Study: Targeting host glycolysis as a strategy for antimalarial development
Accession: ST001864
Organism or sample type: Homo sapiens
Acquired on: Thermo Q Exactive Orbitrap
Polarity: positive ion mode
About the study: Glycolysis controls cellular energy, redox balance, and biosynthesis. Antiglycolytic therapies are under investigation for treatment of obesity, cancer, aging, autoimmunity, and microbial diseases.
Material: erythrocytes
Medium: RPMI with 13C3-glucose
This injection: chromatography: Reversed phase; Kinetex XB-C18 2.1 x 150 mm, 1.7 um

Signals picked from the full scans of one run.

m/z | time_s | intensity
238.928 | 23 | 5.4e4
181.097 | 23 | 6.4e4
115.059 | 24 | 6.9e4
79.055 | 24 | 6.8e4
183.113 | 24 | 5.8e4
108.045 | 24 | 5.7e4
172.097 | 25 | 6.8e4
213.142 | 25 | 5.6e4
142.050 | 26 | 4.8e4
148.116 | 27 | 7.2e4
223.169 | 27 | 6.6e4
91.058 | 27 | 6.5e4
247.227 | 27 | 4.9e4
118.968 | 28 | 6.2e4
109.076 | 28 | 5.8e4
81.053 | 28 | 5.6e4
219.196 | 28 | 5.4e4
103.095 | 28 | 5.1e4
189.066 | 29 | 7.2e4
101.035 | 29 | 5.9e4
90.508 | 29 | 7.2e4
183.174 | 29 | 6.7e4
134.060 | 29 | 5.7e4
131.123 | 31 | 7.2e4
192.138 | 31 | 6.4e4
186.112 | 31 | 5.5e4
239.106 | 33 | 1.0e5
79.014 | 33 | 1.0e5
373.098 | 33 | 6.9e4
141.055 | 33 | 6.4e4
145.954 | 33 | 5.9e4
98.962 | 33 | 5.7e4
210.933 | 33 | 5.4e4
169.061 | 33 | 5.1e4
71.086 | 33 | 5.1e4
144.138 | 33 | 5.0e4
213.142 | 33 | 5.0e4
174.132 | 34 | 6.0e4
150.055 | 34 | 5.5e4
103.059 | 34 | 5.1e4
142.123 | 34 | 5.0e4
69.034 | 35 | 5.2e4
100.080 | 35 | 6.6e4
72.938 | 35 | 4.5e4
131.123 | 36 | 7.3e4
103.095 | 36 | 6.6e4
129.055 | 37 | 8.7e4
166.050 | 37 | 8.5e4
101.097 | 37 | 6.9e4
261.110 | 37 | 1.1e5
111.040 | 37 | 1.0e5
324.217 | 37 | 7.2e4
82.538 | 37 | 6.7e4
284.961 | 37 | 6.4e4
167.056 | 37 | 5.8e4
110.105 | 37 | 4.9e4
122.060 | 38 | 2.3e5
185.129 | 38 | 5.9e4
286.958 | 39 | 5.8e4
131.123 | 40 | 8.1e4
126.103 | 41 | 9.2e4
120.045 | 41 | 5.2e4
130.131 | 42 | 5.7e4
165.066 | 42 | 5.4e4
98.962 | 42 | 5.2e4
275.889 | 42 | 6.7e4
211.941 | 42 | 5.8e4
101.035 | 42 | 5.6e4
100.113 | 42 | 4.8e4
126.956 | 43 | 6.4e4
85.041 | 43 | 6.1e4
238.928 | 43 | 5.8e4
122.060 | 44 | 2.3e5
303.058 | 44 | 2.3e5
162.967 | 44 | 1.3e5
215.125 | 44 | 8.5e4
157.061 | 44 | 7.2e4
304.248 | 44 | 5.9e4
118.968 | 44 | 5.9e4
197.190 | 44 | 5.7e4
128.019 | 44 | 5.0e4
150.014 | 46 | 8.0e4
131.114 | 46 | 6.2e4
329.005 | 46 | 5.5e4
472.240 | 46 | 6.6e4
95.061 | 46 | 6.5e4
245.078 | 46 | 6.5e4
103.059 | 46 | 5.4e4
131.123 | 48 | 7.5e4
182.093 | 48 | 6.4e4
97.077 | 48 | 6.4e4
201.123 | 48 | 7.9e4
116.090 | 48 | 6.8e4
136.105 | 48 | 6.3e4
90.508 | 48 | 6.2e4
109.077 | 48 | 5.7e4
125.108 | 50 | 7.4e4
142.098 | 50 | 6.6e4
79.029 | 50 | 6.3e4
81.054 | 50 | 6.4e4
199.108 | 50 | 4.7e4
137.046 | 51 | 2.1e5
217.957 | 51 | 1.8e5
149.117 | 51 | 9.4e4
158.003 | 51 | 8.6e4
101.108 | 51 | 7.5e4
169.159 | 51 | 6.5e4
183.113 | 51 | 6.4e4
182.029 | 51 | 6.2e4
100.073 | 51 | 6.0e4
100.087 | 51 | 4.7e4
169.061 | 51 | 4.7e4
131.123 | 52 | 7.2e4
210.933 | 52 | 5.7e4
130.131 | 52 | 5.6e4
139.058 | 52 | 5.5e4
327.008 | 52 | 5.3e4
108.045 | 52 | 4.8e4
356.077 | 52 | 4.5e4
131.086 | 52 | 6.5e4
170.081 | 53 | 6.4e4
98.962 | 53 | 5.1e4
126.956 | 54 | 5.4e4
126.092 | 55 | 6.0e4
117.070 | 55 | 5.4e4
101.097 | 55 | 5.1e4
313.429 | 56 | 9.9e4
142.061 | 56 | 7.9e4
120.056 | 56 | 5.5e4
139.963 | 58 | 6.8e4
140.962 | 58 | 6.6e4
251.829 | 59 | 2.4e5
79.025 | 59 | 2.2e5
198.209 | 59 | 1.7e5
116.962 | 59 | 9.1e4
143.078 | 60 | 2.3e5
184.970 | 60 | 1.9e5
144.957 | 60 | 1.2e5
109.020 | 61 | 2.3e5
145.010 | 61 | 2.2e5
101.532 | 61 | 2.1e5
160.028 | 61 | 1.8e5
285.155 | 61 | 1.8e5
96.535 | 61 | 1.8e5
204.051 | 61 | 1.4e5
161.012 | 61 | 1.3e5
88.507 | 61 | 1.2e5
255.939 | 61 | 1.2e5
111.520 | 61 | 9.4e4
186.061 | 62 | 2.4e5
139.018 | 62 | 2.1e5
183.062 | 62 | 2.1e5
102.536 | 62 | 2.1e5
116.002 | 62 | 1.7e5
103.051 | 62 | 1.7e5
132.051 | 62 | 1.7e5
293.971 | 62 | 1.5e5
286.026 | 62 | 1.4e5
214.005 | 62 | 1.3e5
278.987 | 62 | 1.3e5
280.993 | 62 | 1.2e5
195.062 | 62 | 1.2e5
129.979 | 62 | 1.2e5
227.066 | 62 | 1.1e5
155.030 | 62 | 1.1e5
147.050 | 62 | 1.1e5
112.979 | 62 | 1.0e5
182.962 | 62 | 2.2e5
122.060 | 62 | 2.0e5
158.012 | 62 | 1.8e5
263.010 | 62 | 1.8e5
79.520 | 62 | 1.7e5
175.045 | 62 | 1.7e5
89.546 | 62 | 1.6e5
249.100 | 62 | 1.6e5
119.019 | 62 | 1.6e5
190.020 | 62 | 1.4e5
171.044 | 62 | 1.4e5
277.026 | 62 | 1.4e5
115.012 | 62 | 1.4e5
190.989 | 62 | 1.3e5
114.988 | 62 | 1.2e5
234.181 | 62 | 1.1e5
157.170 | 63 | 1.6e5
309.974 | 63 | 1.6e5
268.948 | 63 | 1.3e5
172.181 | 63 | 1.0e5
215.088 | 64 | 2.2e5
250.950 | 64 | 1.9e5
123.595 | 64 | 1.8e5
273.167 | 64 | 1.2e5
220.931 | 65 | 2.3e5
213.146 | 65 | 2.1e5
223.054 | 65 | 1.9e5
266.928 | 65 | 1.8e5
320.935 | 65 | 1.8e5
177.996 | 65 | 1.5e5
265.112 | 65 | 1.3e5
213.110 | 65 | 1.3e5
245.234 | 65 | 1.2e5
154.980 | 65 | 9.5e4
309.203 | 66 | 2.2e5
185.115 | 66 | 2.0e5
206.955 | 66 | 2.0e5
848.793 | 66 | 1.9e5
209.115 | 66 | 1.4e5
510.853 | 66 | 1.4e5
319.113 | 66 | 1.4e5
414.215 | 66 | 1.2e5
170.958 | 66 | 1.0e5
161.129 | 66 | 8.6e4
796.779 | 66 | 2.2e5
322.864 | 66 | 2.0e5
864.766 | 66 | 1.8e5
472.817 | 66 | 1.5e5
374.877 | 66 | 1.4e5
458.839 | 66 | 1.4e5
298.187 | 66 | 1.4e5
207.099 | 66 | 1.2e5
327.051 | 66 | 1.2e5
106.027 | 67 | 2.3e5
188.052 | 67 | 2.0e5
313.036 | 67 | 1.8e5
177.089 | 67 | 1.4e5
207.078 | 67 | 1.2e5
209.090 | 67 | 1.0e5
634.876 | 68 | 2.2e5
209.009 | 68 | 2.1e5
137.069 | 68 | 1.5e5
231.099 | 68 | 1.2e5
325.177 | 68 | 2.3e5
223.025 | 68 | 2.0e5
758.772 | 68 | 2.0e5
249.052 | 68 | 1.8e5
255.063 | 68 | 1.5e5
792.766 | 68 | 1.3e5
826.759 | 68 | 1.3e5
888.759 | 68 | 1.2e5
167.079 | 69 | 1.9e5
183.074 | 69 | 1.7e5
138.032 | 69 | 1.7e5
181.083 | 69 | 1.2e5
754.260 | 75 | 2.2e5
207.998 | 76 | 2.1e5
441.151 | 76 | 1.6e5
533.124 | 77 | 2.2e5
280.063 | 77 | 1.9e5
65.002 | 77 | 1.6e5
244.079 | 78 | 2.0e5
176.989 | 79 | 1.8e5
141.072 | 79 | 1.7e5
178.009 | 80 | 2.0e5
155.991 | 80 | 1.8e5
176.975 | 80 | 1.6e5
371.039 | 80 | 1.2e5
141.066 | 80 | 1.2e5
226.030 | 80 | 1.1e5
271.974 | 81 | 1.9e5
127.123 | 82 | 1.7e5
167.499 | 83 | 2.0e5
126.022 | 83 | 1.8e5
254.964 | 83 | 1.7e5
421.317 | 83 | 1.5e5
191.954 | 83 | 1.5e5
259.983 | 84 | 2.2e5
219.048 | 84 | 2.2e5
168.962 | 84 | 2.1e5
176.970 | 84 | 1.9e5
286.104 | 84 | 1.7e5
215.958 | 84 | 1.6e5
236.973 | 84 | 1.6e5
164.967 | 84 | 1.4e5
390.065 | 85 | 1.4e5
134.956 | 85 | 1.7e5
76.040 | 86 | 2.3e5
275.958 | 86 | 2.2e5
129.490 | 86 | 2.0e5
167.954 | 86 | 1.7e5
257.978 | 87 | 1.9e5
230.961 | 87 | 1.3e5
247.005 | 87 | 1.2e5
134.979 | 89 | 1.1e5
274.103 | 91 | 1.2e5
162.058 | 91 | 1.1e5
181.944 | 92 | 1.1e5
278.080 | 92 | 1.0e5
203.052 | 92 | 7.1e4
239.162 | 93 | 2.0e5
203.223 | 93 | 1.9e5
180.947 | 93 | 7.8e4
236.975 | 94 | 8.6e4
208.980 | 94 | 5.9e4
191.977 | 94 | 5.1e4
139.021 | 95 | 2.0e5
108.000 | 95 | 1.0e5
205.118 | 95 | 9.9e4
303.059 | 95 | 9.8e4
154.086 | 95 | 8.6e4
419.315 | 95 | 7.9e4
340.046 | 95 | 9.1e4
159.040 | 96 | 1.9e5
122.060 | 97 | 2.0e5
159.028 | 97 | 9.2e4
331.076 | 98 | 2.3e5
350.102 | 98 | 1.9e5
440.023 | 98 | 8.3e4
348.044 | 98 | 8.2e4
79.044 | 98 | 2.3e5
134.956 | 98 | 1.7e5
180.052 | 98 | 1.5e5
119.050 | 98 | 8.6e4
654.124 | 99 | 7.7e4
665.118 | 99 | 6.7e4
324.413 | 100 | 2.1e5
327.064 | 100 | 1.8e5
185.965 | 100 | 1.6e5
347.051 | 100 | 9.0e4
171.101 | 100 | 5.5e4
235.169 | 100 | 5.4e4
187.134 | 100 | 4.9e4
251.201 | 100 | 4.8e4
174.992 | 100 | 2.3e5
361.002 | 100 | 2.2e5
362.010 | 100 | 2.1e5
140.071 | 100 | 2.0e5
116.017 | 100 | 1.7e5
154.061 | 100 | 6.1e4
233.982 | 101 | 2.0e5
669.091 | 101 | 2.0e5
412.138 | 101 | 1.8e5
451.034 | 101 | 1.7e5
655.154 | 101 | 1.6e5
597.218 | 101 | 1.4e5
143.959 | 101 | 1.6e5
137.079 | 101 | 6.9e4
156.077 | 101 | 6.6e4
219.973 | 102 | 2.3e5
340.081 | 102 | 2.2e5
117.006 | 102 | 7.8e4
193.002 | 102 | 6.3e4
118.050 | 102 | 5.2e4
267.970 | 103 | 1.3e5
149.020 | 103 | 7.0e4
134.106 | 103 | 1.3e5
99.092 | 103 | 1.1e5
133.100 | 103 | 8.1e4
627.174 | 104 | 2.3e5
117.066 | 104 | 1.4e5
149.117 | 104 | 1.2e5
445.120 | 104 | 1.1e5
219.174 | 104 | 5.9e4
358.047 | 105 | 2.1e5
122.060 | 105 | 2.1e5
363.253 | 105 | 5.2e4
132.107 | 105 | 2.3e5
277.062 | 105 | 2.3e5
89.507 | 105 | 2.2e5
119.062 | 105 | 1.7e5
127.123 | 105 | 1.5e5
209.154 | 105 | 1.5e5
79.034 | 106 | 2.3e5
79.050 | 106 | 1.3e5
157.042 | 106 | 7.4e4
118.006 | 106 | 5.2e4
157.515 | 106 | 2.3e5
196.957 | 106 | 2.3e5
261.088 | 106 | 1.7e5
237.959 | 106 | 1.7e5
140.071 | 106 | 1.5e5
133.108 | 106 | 1.1e5
195.102 | 106 | 5.1e4
192.159 | 107 | 1.2e5
214.090 | 107 | 8.4e4
126.103 | 107 | 8.2e4
137.071 | 107 | 8.1e4
158.118 | 108 | 5.3e4
375.223 | 109 | 4.5e4
122.097 | 109 | 3.9e4
292.103 | 110 | 8.0e4
171.113 | 110 | 7.7e4
140.046 | 110 | 4.7e4
142.061 | 111 | 9.5e4
349.054 | 112 | 2.3e5
314.084 | 112 | 1.9e5
156.042 | 112 | 1.1e5
221.973 | 112 | 9.5e4
153.956 | 112 | 8.9e4
119.050 | 112 | 8.9e4
168.066 | 112 | 8.8e4
161.012 | 112 | 4.9e4
330.058 | 112 | 4.8e4
189.066 | 112 | 4.8e4
145.954 | 112 | 4.4e4
393.286 | 112 | 2.3e5
215.139 | 112 | 1.8e5
107.951 | 112 | 1.6e5
307.083 | 112 | 1.4e5
65.002 | 112 | 9.4e4
116.962 | 112 | 8.7e4
172.133 | 112 | 5.2e4
